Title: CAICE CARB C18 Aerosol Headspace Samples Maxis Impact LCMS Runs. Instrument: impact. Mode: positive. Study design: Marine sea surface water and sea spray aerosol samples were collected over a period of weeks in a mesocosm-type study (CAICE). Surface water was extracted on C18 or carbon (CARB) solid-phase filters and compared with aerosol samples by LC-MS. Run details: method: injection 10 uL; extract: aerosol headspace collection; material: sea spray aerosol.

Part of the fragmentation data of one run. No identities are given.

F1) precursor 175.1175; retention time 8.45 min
119.0606=8,131.0603=33,132.0683=100,133.0706=9,145.0756=11,146.0834=4,159.0903=2

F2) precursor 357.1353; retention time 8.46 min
98.9772=11,156.2022=12,161.0637=13,198.9929=10,207.1454=11,209.0071=10,209.0301=10,212.0425=10,215.0025=11,223.9991=12,224.9721=10,224.9960=10,227.0251=100,227.2387=9,229.0215=61,230.0282=10,231.0557=11,237.0215=32,239.0176=43,241.0349=18,241.0613=11,243.0414=11,253.0284=11,255.0558=12,259.8751=9,293.0607=16,327.1346=11,355.0968=16

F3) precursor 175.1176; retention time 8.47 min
119.0592=4,131.0604=23,132.0681=100,133.0724=14,145.0763=19,146.0845=3,159.0882=2

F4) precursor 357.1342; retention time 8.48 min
131.0597=22,135.0200=14,198.9926=18,202.0766=15,211.9904=14,213.0110=13,222.9753=16,223.0064=15,225.0020=17,227.0220=100,229.0227=26,230.0232=15,235.0418=13,237.0234=31,238.0288=29,239.0193=38,241.0306=14,255.8644=13,256.9726=14,265.0536=15,277.0374=15,285.0919=18,292.9996=13,298.8561=13,311.9675=13,340.0718=14,342.1175=17,355.0947=30

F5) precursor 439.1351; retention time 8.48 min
107.9629=7,133.0859=6,140.9673=8,151.0510=7,185.0571=9,225.8949=8,228.2111=7,295.2266=7,309.2269=7,316.9570=10,331.2154=7,351.1362=9,352.0647=9,352.9122=7,357.1502=100,358.1451=32,358.2181=10,359.1496=18,359.1971=7,373.1238=7,375.1453=8,375.1719=15,381.3311=7,387.1391=8,393.0423=8,396.2343=9,401.1499=7,422.9376=7

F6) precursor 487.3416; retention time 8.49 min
144.9259=61,148.1154=75,184.8921=63,186.9942=54,260.8667=70,261.8795=70,262.9873=59,288.9088=52,304.9650=55,345.0590=65,348.8965=55,363.2565=52,378.0375=56,392.9911=52,405.1667=58,407.1786=70,411.0883=65,425.1448=49,428.1452=65,439.3126=61,446.8513=55,447.0741=68,451.4408=54,461.1982=49,465.0397=100,466.0323=49,475.0273=51,476.0625=70

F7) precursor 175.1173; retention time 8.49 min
104.0504=2,119.0607=10,131.0610=29,132.0691=100,133.0726=12,145.0762=15

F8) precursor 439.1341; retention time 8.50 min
132.9851=6,137.1544=9,191.0264=8,214.1328=9,254.9907=11,271.0890=11,279.0377=9,295.1927=7,301.1607=8,317.1485=8,318.1483=6,339.0718=7,349.1165=9,352.6884=7,357.1481=100,357.2394=9,358.1478=24,359.1568=9,360.1368=10,361.0090=11,362.3175=7,363.0257=10,372.0840=11,374.1313=12,375.1611=6,381.8443=9,396.1792=10,402.1666=7

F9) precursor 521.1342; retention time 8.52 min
153.0620=9,170.9557=10,203.1072=12,219.0732=12,227.1492=9,240.9414=17,260.1064=10,266.8981=13,271.9476=11,279.1337=12,310.3158=10,343.1008=14,357.1485=100,358.1529=19,368.0101=13,371.1602=9,375.1630=10,376.1729=11,378.0419=10,388.0480=12,402.0431=9,439.2382=9,443.3320=9,446.2090=9,455.0570=11,459.3086=9,489.2964=9,518.3601=11

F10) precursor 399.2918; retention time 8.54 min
104.9896=56,145.9618=39,157.0038=40,173.1127=58,177.0385=48,227.0263=44,237.1136=45,243.0423=41,251.0395=41,254.0326=54,256.9696=45,280.1179=45,309.1538=42,309.9830=63,319.2204=45,336.9298=41,357.1472=99,358.1495=66,360.1443=72,362.0279=43,365.1240=65,373.8698=42,378.0650=57,379.0361=40,388.0400=58,389.0670=40,390.0207=100,397.1060=43

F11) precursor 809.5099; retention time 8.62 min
119.0576=21,128.0439=15,129.9774=15,137.8305=14,147.0921=100,148.0941=14,186.9890=33,189.0470=13,306.8885=17,321.9832=15,373.1509=14,394.9687=15,414.9803=14,481.1265=14,490.8014=16,501.2045=13,504.0221=18,508.7970=15,524.8453=14,553.7987=15,596.3918=16,600.8778=13,635.0284=17,648.0181=13,695.4798=14,700.4077=21,707.0810=13,765.1729=19

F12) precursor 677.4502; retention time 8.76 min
104.9909=31,140.9743=31,147.0909=39,184.8920=31,186.9948=32,187.0137=47,188.0038=36,243.0818=33,244.9687=30,248.1085=35,256.0552=32,269.0002=100,320.1160=29,325.9560=31,378.3293=37,383.1311=31,445.8596=40,446.3805=29,476.8306=31,478.8128=30,495.2753=48,536.8398=31,555.8640=38,556.8162=35,603.5272=30,610.7988=29,631.1502=36,662.2847=36

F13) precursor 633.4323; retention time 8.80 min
97.9887=38,129.9900=36,140.9628=26,145.9718=25,148.0914=29,175.0412=30,184.8857=30,222.9635=33,263.9887=33,283.1047=28,300.9986=32,304.9680=36,305.9768=31,331.0313=31,331.2122=29,337.1194=54,340.3988=26,386.9676=30,393.1296=28,399.1258=30,400.2469=31,433.0048=29,441.5167=29,499.6970=30,551.1133=100,583.7991=27,606.6247=31,617.9619=40

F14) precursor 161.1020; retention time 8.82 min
53.0261=4,81.0129=4,91.0583=4,92.0554=5,104.0488=9,111.0701=5,118.0455=4,119.0588=20,120.0623=7,122.0952=5,125.9419=4,130.0364=5,130.0750=6,130.9223=5,131.0614=35,131.8866=4,132.0675=100,132.9255=4,133.0714=11,144.9788=6,145.0766=67,146.0844=21,147.0939=4,147.1225=5,159.0838=4

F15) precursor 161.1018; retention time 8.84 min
56.0589=3,92.0496=4,94.0812=4,104.0440=5,118.0578=6,119.0635=14,120.0753=4,122.9094=3,131.0598=38,132.0396=5,132.0689=100,133.0692=8,134.0768=4,145.0387=5,145.0764=25,146.0843=34,146.1182=6,146.8162=2,147.0958=15,147.8082=5,148.1033=6,159.0836=4

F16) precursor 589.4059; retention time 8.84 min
178.0531=28,182.9611=43,184.8948=29,186.9928=34,200.9700=27,215.0619=32,262.9846=49,266.9307=26,293.9978=31,301.9650=35,307.0626=26,315.9208=26,338.8994=28,340.9121=26,342.8830=34,343.2255=33,344.9851=37,392.8215=31,418.1297=29,431.2473=36,453.2806=29,465.8392=26,486.3792=26,551.1156=31,576.1644=29,583.7982=35,587.4396=32,587.5546=100

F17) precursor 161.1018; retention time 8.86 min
51.9311=4,61.9368=5,73.9357=5,74.9205=4,86.9458=3,92.0514=3,104.0501=5,113.1038=3,116.8932=5,119.0588=11,123.0770=3,131.0601=40,132.0327=4,132.0688=100,132.9391=4,133.0737=11,136.9959=3,145.0752=35,146.0533=3,146.0852=40,146.1182=7,146.1807=3,147.0861=3

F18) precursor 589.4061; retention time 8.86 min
104.9915=11,120.9835=13,128.9521=11,132.8634=12,134.0880=12,167.9938=12,181.0268=13,198.8724=12,259.0103=12,262.9855=24,283.9715=13,309.3317=12,315.9490=12,327.0952=11,344.9801=15,345.9978=11,353.2820=11,366.8126=13,368.1469=14,376.9363=11,387.1390=11,409.4368=14,429.1601=11,445.0790=11,475.0390=12,513.3011=12,587.4362=13,587.5442=100

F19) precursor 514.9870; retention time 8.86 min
104.9906=47,128.9545=10,147.1105=13,180.0008=13,184.8860=11,186.8577=14,186.9946=100,187.9984=12,188.9949=9,207.9361=15,229.0018=10,266.8959=18,267.9090=11,269.0019=14,311.9745=11,323.1152=15,324.1634=11,345.1476=10,357.1762=11,369.1396=13,372.1257=12,395.2175=18,432.2182=11,436.2585=12,452.9461=11,454.0556=14,455.1156=13,501.2354=15

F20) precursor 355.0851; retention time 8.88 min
104.9917=14,135.1149=13,136.8891=11,145.0794=13,147.0960=13,155.9069=11,164.9102=10,177.1709=13,206.9998=12,211.9882=11,221.9938=13,224.9994=13,225.1396=11,227.0269=100,228.0312=28,229.0232=83,235.0177=11,236.1073=11,237.0226=59,238.0455=11,238.9238=10,239.0223=34,241.0436=30,249.0147=17,253.0321=13,310.1932=10,310.3158=13,326.9446=10

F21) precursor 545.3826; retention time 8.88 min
132.0809=72,223.8078=91,232.9826=83,244.8869=85,272.9027=79,296.3385=68,298.9527=83,299.1247=66,301.1987=68,309.0770=72,315.2289=62,318.9150=77,334.9831=81,355.8513=66,359.1639=72,362.2987=64,388.8000=83,402.9168=68,424.2110=70,428.1068=68,463.1783=70,483.9008=85,488.7862=75,528.4773=68,539.1654=68,540.8568=100,542.5322=68,543.1397=64

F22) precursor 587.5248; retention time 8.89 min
134.0030=55,196.0030=58,211.9994=77,225.0352=66,228.9811=100,247.1982=80,262.9800=58,263.9887=58,327.8406=94,334.1792=54,346.8126=58,348.8710=55,349.0233=63,398.0974=54,415.1307=55,424.8912=72,428.8272=60,442.8381=72,457.0529=62,461.3056=55,477.1876=71,503.2372=78,507.3423=68,508.0218=63,527.8799=55,542.1710=58,563.5240=55,585.8718=80

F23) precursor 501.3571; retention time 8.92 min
104.9942=52,119.0620=29,129.9819=46,147.0959=46,171.0908=33,175.0281=50,175.1329=38,176.1267=41,187.0016=45,228.9930=38,229.0382=31,237.8153=35,255.0636=28,255.9791=32,257.0323=31,269.0073=100,279.9946=38,300.1124=33,337.8972=39,359.1599=29,378.0532=29,383.0886=33,392.2151=29,400.1289=38,415.0574=32,441.9468=29,462.0445=33,494.9868=35

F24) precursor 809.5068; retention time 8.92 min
53.9658=9,147.0925=100,148.0907=13,171.1402=11,266.9012=9,269.0119=8,294.0048=9,348.8931=9,348.9956=8,361.1298=9,371.1479=10,386.9790=9,415.0088=8,454.8488=9,468.3279=8,477.9130=11,512.8287=8,565.1581=17,578.8984=8,582.8908=9,622.8898=8,638.8986=11,647.9778=8,669.0116=8,689.4882=12,720.4001=10,725.8492=8,759.1732=8

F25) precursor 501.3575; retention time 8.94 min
104.9996=62,131.0863=45,133.0104=42,147.0985=100,148.0962=77,169.9690=48,175.0358=54,176.0793=43,183.1281=51,186.9882=45,188.9515=61,228.9872=54,237.0157=40,241.0216=54,257.0462=49,269.0011=55,270.0652=42,277.1305=63,278.8878=55,293.0851=46,306.8261=48,339.2953=52,360.9487=43,400.1155=42,420.2841=43,445.2853=50,453.4337=42,499.2392=67

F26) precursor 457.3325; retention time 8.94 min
128.9593=38,129.9860=100,131.9689=42,142.9364=57,175.1385=63,184.8951=43,186.9979=92,191.0814=48,211.9994=38,233.0160=49,243.1628=47,244.9335=57,269.2065=41,270.2744=58,275.0983=44,293.9334=53,307.0700=46,323.0907=46,341.0594=39,373.1474=47,420.0355=41,424.0431=56,434.0564=52,440.0637=56,443.0975=43,451.3654=53,452.7860=46,455.3317=39

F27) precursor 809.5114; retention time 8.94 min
76.9587=8,121.9107=7,131.0562=9,132.0641=14,147.0381=7,147.0920=100,148.0986=7,186.9983=8,214.9660=6,262.9947=9,272.1641=6,332.9807=6,357.0340=7,411.0284=6,419.0009=9,422.1288=6,446.9780=6,467.8979=6,486.8098=9,560.2202=8,562.7783=8,565.1065=8,597.8405=7,641.3690=6,671.8440=12,678.4941=10,772.2972=6,798.7201=6

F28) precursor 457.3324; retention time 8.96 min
99.0843=48,101.0737=33,128.9538=45,129.9877=46,157.9772=45,161.1372=61,167.9992=43,187.0010=100,211.9892=50,230.0507=34,230.8869=43,235.1793=33,257.1132=44,269.0094=40,293.1974=47,295.2236=44,311.0133=47,316.0521=37,321.3737=33,323.1265=41,381.9883=33,390.9129=46,393.1296=52,403.2163=42,406.1205=36,419.1556=43,455.1545=57,455.3243=35

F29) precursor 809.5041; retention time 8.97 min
119.0708=10,131.0658=10,132.0694=9,147.0924=100,148.0971=15,250.0170=9,268.9912=9,283.9786=9,292.9516=8,293.9914=9,394.9336=9,404.8551=8,430.2739=7,432.8393=10,439.9512=8,479.2315=8,480.1722=9,499.0349=7,563.9821=7,566.8949=7,576.8672=7,623.4215=7,645.1921=8,647.1231=8,648.9911=8,660.1791=11,711.4510=8,761.7835=8

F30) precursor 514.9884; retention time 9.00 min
104.9927=15,128.9480=10,130.0571=8,169.1999=8,175.0569=7,181.0190=8,182.9667=10,184.8832=33,186.9954=100,187.9995=17,189.0061=7,189.9724=7,213.1330=10,268.9959=14,269.9443=8,270.0092=17,275.0983=7,298.9767=9,327.0525=9,346.0908=7,349.8969=8,371.1716=7,373.8968=12,411.1771=8,432.1361=8,437.9637=7,450.1747=8,513.4010=7

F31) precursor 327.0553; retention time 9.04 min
117.0590=11,117.8435=12,137.9263=13,164.9203=12,184.8914=16,195.0380=12,200.9961=13,208.9969=26,210.9813=11,213.0076=100,214.0116=20,214.9425=11,215.0094=32,222.1270=11,223.0072=44,224.0026=15,225.0069=11,225.9249=11,227.0243=23,228.0281=12,229.0257=17,237.0080=13,237.0302=20,238.0361=13,239.0051=19,247.0480=15,310.2981=13,310.3261=13

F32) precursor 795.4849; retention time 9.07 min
133.0759=100,134.0801=12,140.9768=20,161.0108=13,186.9912=11,211.9992=14,218.9994=11,246.9761=11,254.9969=13,266.8329=10,269.0057=12,275.9827=11,333.9827=12,364.9680=13,421.9283=10,427.7856=11,436.0719=11,473.2337=12,503.3126=14,548.9798=12,551.0038=11,613.2592=13,614.7917=16,633.6111=13,666.5757=16,670.1590=14,672.2353=13,719.5036=11

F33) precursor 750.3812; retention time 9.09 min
115.9643=19,129.9797=19,161.1068=18,186.9943=16,227.8720=16,261.1594=15,266.9012=16,269.0029=14,308.8217=17,338.9949=17,341.9744=19,347.0310=16,356.0426=14,427.8845=15,433.1743=14,529.8553=16,530.8765=15,546.8528=15,557.0844=17,588.7872=15,603.4792=15,626.1601=15,628.9697=17,631.3809=17,709.3839=100,710.3848=43,711.3812=67,711.4489=22

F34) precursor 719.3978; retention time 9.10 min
144.0775=71,222.9785=63,228.9028=82,228.9819=92,231.1075=81,294.0186=79,311.0099=63,311.0974=66,328.9406=63,344.9227=82,359.0319=65,370.1991=65,390.8899=73,392.9836=68,416.9558=71,425.8344=63,439.3047=69,441.2325=100,452.7097=76,473.2209=63,502.8401=65,510.2293=68,524.9232=68,554.8947=95,555.9633=92,583.9094=66,618.8419=90,676.8840=69

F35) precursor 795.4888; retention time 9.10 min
103.9732=8,104.1091=7,104.9896=8,133.0771=100,134.0790=7,229.9903=7,255.0256=7,255.9919=6,269.0007=21,302.9683=7,305.0070=8,305.1737=7,348.9118=8,387.1709=7,407.1068=10,428.3166=7,462.2029=7,470.8188=11,490.9559=7,565.0449=7,592.3586=9,651.7498=7,661.5080=9,674.8936=7,685.4736=9,688.9821=7,714.1957=7,735.4121=8

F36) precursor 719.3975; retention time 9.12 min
184.8843=69,228.8970=60,228.9860=81,230.9898=60,244.8590=62,269.0001=83,280.9474=61,282.9643=69,305.8482=67,307.1364=61,320.9961=71,337.1304=60,384.9557=58,388.1735=62,393.0008=69,410.1582=67,430.9054=100,441.2467=57,442.2309=75,494.8592=68,515.0609=72,556.5406=58,638.5974=64,663.5015=68,688.3303=72,698.6468=68,710.5658=57,715.0734=83

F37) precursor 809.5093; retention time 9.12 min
68.9277=6,129.9889=8,132.0642=12,139.1084=7,146.8261=6,147.0922=100,148.0954=15,180.1373=7,211.0971=6,228.9873=6,264.8975=6,286.9994=7,293.1703=7,293.9949=7,353.0399=7,392.3337=8,392.9799=8,395.2460=6,398.8915=8,411.8393=6,469.3575=6,498.3423=7,538.1872=7,566.1429=7,715.8500=6,735.8603=7,764.2282=6,766.5444=7

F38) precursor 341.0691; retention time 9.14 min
117.9775=15,121.9261=13,145.0758=10,151.1172=10,172.9218=9,173.9878=12,202.8126=11,209.1254=8,211.0075=10,212.0024=9,213.0089=90,214.0049=8,215.0051=34,216.0228=9,223.0061=36,225.0078=12,226.0018=9,227.0229=100,228.0240=11,229.0214=42,230.0243=9,237.0193=28,238.0177=9,238.0367=10,239.0181=36,241.0313=10,256.9602=9,339.1928=9

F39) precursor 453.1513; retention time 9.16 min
104.9958=11,126.0022=14,155.0737=12,157.1035=13,184.9707=12,184.9951=14,186.9910=10,192.0309=11,209.0017=14,228.9962=10,265.9697=12,279.9582=11,288.8821=13,289.1661=12,289.9546=12,314.9394=9,321.0351=10,324.0780=9,346.8718=13,349.1905=11,371.1672=100,371.2253=20,373.1624=12,389.1651=12,390.1827=23,391.2117=11,439.0673=10,451.1203=10

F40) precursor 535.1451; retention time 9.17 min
104.9896=9,175.0307=8,184.8876=10,185.8942=11,186.9902=16,188.8695=8,228.9059=9,228.9781=10,242.8497=9,246.9356=8,269.0139=10,282.2754=14,284.9244=9,292.9625=10,299.2982=11,307.1884=8,354.1091=8,371.1643=100,372.1721=23,372.2797=10,373.1675=9,387.1044=8,390.0201=9,390.0490=9,390.1740=10,394.9888=8,453.1754=15,533.3875=10

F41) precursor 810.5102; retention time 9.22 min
49.9665=7,131.0703=7,132.0714=6,133.0723=6,134.1389=6,145.1611=6,147.0919=100,148.0971=26,175.1306=7,186.9992=14,254.9843=7,263.0428=6,296.9926=6,334.8811=7,426.9267=8,430.9051=7,443.2105=9,448.8887=6,543.0602=7,565.0967=6,565.1302=6,565.8488=6,593.9181=6,635.8259=6,671.0967=6,729.9486=7,749.0811=6,807.5623=6

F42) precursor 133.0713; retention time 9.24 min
61.8933=23,83.0827=21,91.0526=19,92.0482=69,92.0764=24,93.0529=29,94.0543=15,104.0493=30,105.0467=15,106.0621=18,110.8753=18,113.0257=19,117.0440=17,118.0530=48,119.0577=15,131.0595=100

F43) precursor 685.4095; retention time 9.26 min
118.9688=94,119.0531=70,186.9938=84,196.9730=73,228.9781=59,246.0894=70,247.0075=81,266.8980=68,267.9158=73,273.1327=78,278.9774=57,293.9879=65,333.0422=90,358.0717=62,370.6775=100,372.1645=68,377.0333=75,395.8705=79,400.3183=89,437.1816=90,454.2893=57,519.9189=68,530.9682=59,540.2277=65,565.1053=65,586.5648=76,641.3134=60,682.4468=75

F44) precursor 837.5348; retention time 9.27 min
145.9573=12,147.0863=13,175.1241=100,176.1248=21,177.1337=12,186.9944=19,188.0177=12,244.9552=10,262.9944=13,266.8947=13,269.0056=23,284.9881=14,363.0106=12,381.3354=12,430.9938=10,440.1470=11,452.8451=10,474.8532=11,479.9498=12,506.9151=11,512.1625=11,515.1191=15,567.1362=11,629.3688=12,633.4162=11,709.4048=24,711.4666=12,740.8851=12

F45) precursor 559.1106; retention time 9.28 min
168.8922=48,205.0474=32,224.0607=49,225.0638=41,227.0652=38,228.9905=100,270.9810=32,271.9738=31,281.0405=34,286.0161=29,287.0194=31,299.0936=34,310.3087=33,316.9824=31,327.2107=36,328.9937=32,332.3023=40,336.0101=34,355.0751=31,371.1706=47,373.1644=36,386.6897=38,420.9936=30,453.1541=36,501.3073=29,518.3511=31,549.7119=36,557.3848=32

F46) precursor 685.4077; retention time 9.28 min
104.9896=53,133.9777=53,149.0391=53,156.9440=63,184.8923=100,247.9554=53,251.0588=59,266.9142=60,268.9976=96,284.9847=52,295.7909=52,324.9125=89,373.9082=83,391.1093=79,392.9914=57,407.1714=53,410.8145=60,442.9927=71,451.9738=60,458.9380=57,464.1972=65,478.9005=57,486.1166=57,495.0667=63,514.8122=59,519.2253=59,521.1666=63,605.4055=56

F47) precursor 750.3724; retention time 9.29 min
88.0920=17,133.0769=24,189.0034=16,229.0021=13,253.9787=13,254.9958=11,255.2352=14,265.9761=15,269.0008=12,284.9881=14,365.2380=12,395.3564=16,396.1634=13,451.1497=16,478.0566=12,544.1080=13,553.3124=14,559.1380=15,559.3114=12,585.9100=15,587.6586=18,702.9840=14,709.3847=100,710.3856=78,711.3815=94,712.3818=39,713.3851=24,719.9467=13

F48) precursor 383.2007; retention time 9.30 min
104.9868=17,120.9705=8,132.9828=7,147.0931=10,160.0056=8,175.1227=8,184.8921=8,217.0779=8,227.0246=17,229.0282=7,237.0178=12,237.0585=7,238.1313=7,255.0582=19,257.0541=8,265.0479=15,267.0514=8,269.0400=7,285.1358=8,286.2652=8,300.9778=8,301.2128=100,302.2134=20,322.2761=10,326.2042=7,340.2702=12,364.1329=9,369.1285=9

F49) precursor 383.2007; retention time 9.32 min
104.9896=13,126.9796=8,142.9482=7,151.0951=11,166.0833=10,173.0734=8,184.8923=8,193.9897=7,212.1499=9,215.0067=8,225.0202=9,227.0246=21,237.0256=17,237.1963=11,241.0277=7,254.0706=10,255.0546=14,265.0494=8,301.2125=100,302.2200=21,302.7018=9,304.2295=8,323.2264=11,338.2081=9,338.3032=9,373.0205=13,381.2383=8,381.2772=7

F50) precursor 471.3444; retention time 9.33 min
107.9609=51,111.0910=82,111.1204=71,129.9865=60,133.0769=76,184.8977=65,201.1027=53,213.9263=100,220.9579=62,228.9871=94,242.9612=76,248.9804=44,262.8976=60,319.2026=60,339.0571=91,356.0838=71,357.0564=53,384.1131=58,389.1180=51,391.3375=62,411.8107=45,414.0494=56,429.2554=76,457.4057=71,469.2892=76,469.3457=60,469.3943=71,469.4433=75

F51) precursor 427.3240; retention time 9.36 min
104.9934=100,176.8429=53,181.0325=42,182.9023=66,184.8902=45,185.0006=59,186.9777=53,214.0225=50,229.0234=42,262.9688=68,262.9911=51,264.1924=65,265.0626=51,266.9178=43,269.0402=55,269.9641=65,280.0981=43,301.9414=49,308.1165=51,323.1624=54,344.1405=65,369.2282=46,371.2448=46,380.2453=65,388.2284=57,402.1710=43,412.1340=42,425.2687=43
